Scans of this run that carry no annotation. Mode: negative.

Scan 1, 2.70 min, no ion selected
(326.40,375)
(340.83,687)
(358.71,187)
(368.00,250)
(410.70,687)
(442.29,187)
(491.00,999)

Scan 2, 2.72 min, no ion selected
(303.18,294)
(320.60,353)
(354.00,118)
(358.00,735)
(378.70,999)
(397.50,118)
(430.00,500)
(443.25,294)

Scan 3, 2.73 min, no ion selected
(334.71,111)
(341.36,185)
(358.44,481)
(388.50,222)
(422.57,370)
(494.00,999)
(554.00,222)

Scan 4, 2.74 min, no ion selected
(302.00,266)
(340.50,999)
(358.80,133)
(388.67,166)
(455.40,200)
(534.00,699)

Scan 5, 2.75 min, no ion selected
(341.89,291)
(358.64,708)
(377.40,624)
(386.12,250)
(464.75,333)
(471.50,999)
(572.50,83)
(615.40,250)

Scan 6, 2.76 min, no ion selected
(304.00,413)
(358.86,999)
(383.71,413)
(388.67,930)
(404.33,276)
(513.60,413)
(534.71,379)
(719.69,482)

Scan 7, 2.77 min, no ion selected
(302.00,333)
(339.29,166)
(353.14,333)
(359.00,777)
(405.73,500)
(410.00,999)
(425.76,194)
(443.50,444)
(480.12,166)
(879.36,139)

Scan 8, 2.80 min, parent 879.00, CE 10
(321.15,545)
(370.91,666)
(435.06,726)
(436.86,848)
(520.91,696)
(634.94,696)
(694.88,999)
(818.80,636)
(858.81,696)
(860.84,696)

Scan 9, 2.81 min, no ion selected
(318.50,250)
(334.43,624)
(398.90,999)
(405.82,874)
(469.50,375)
(474.40,437)

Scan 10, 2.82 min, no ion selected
(318.50,484)
(378.29,91)
(384.00,545)
(389.57,303)
(409.50,61)
(419.00,999)
(441.50,61)
(455.00,545)
(532.75,212)
(840.60,182)

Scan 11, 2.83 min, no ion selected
(314.71,285)
(398.92,214)
(532.40,999)

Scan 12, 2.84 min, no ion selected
(314.36,128)
(340.75,205)
(358.75,871)
(403.50,179)
(428.60,999)
(454.00,205)

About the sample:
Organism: Mus musculus
Acquired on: ABI Sciex 5500 QTrap
Method: precursor scan 255, negative mode, C18
Time: embryonic day 18.5
Genotype: wild type
Material: embryonic eye lens
Sample: sample source: Eye lens tissue; chromatography: Reversed phase; Thermo Accucore C18 (100 x 4.6mm, 2um)
Project: Deficiency in glutathione peroxidase 4 (GPX4) results in abnormal lens development and newborn cataract
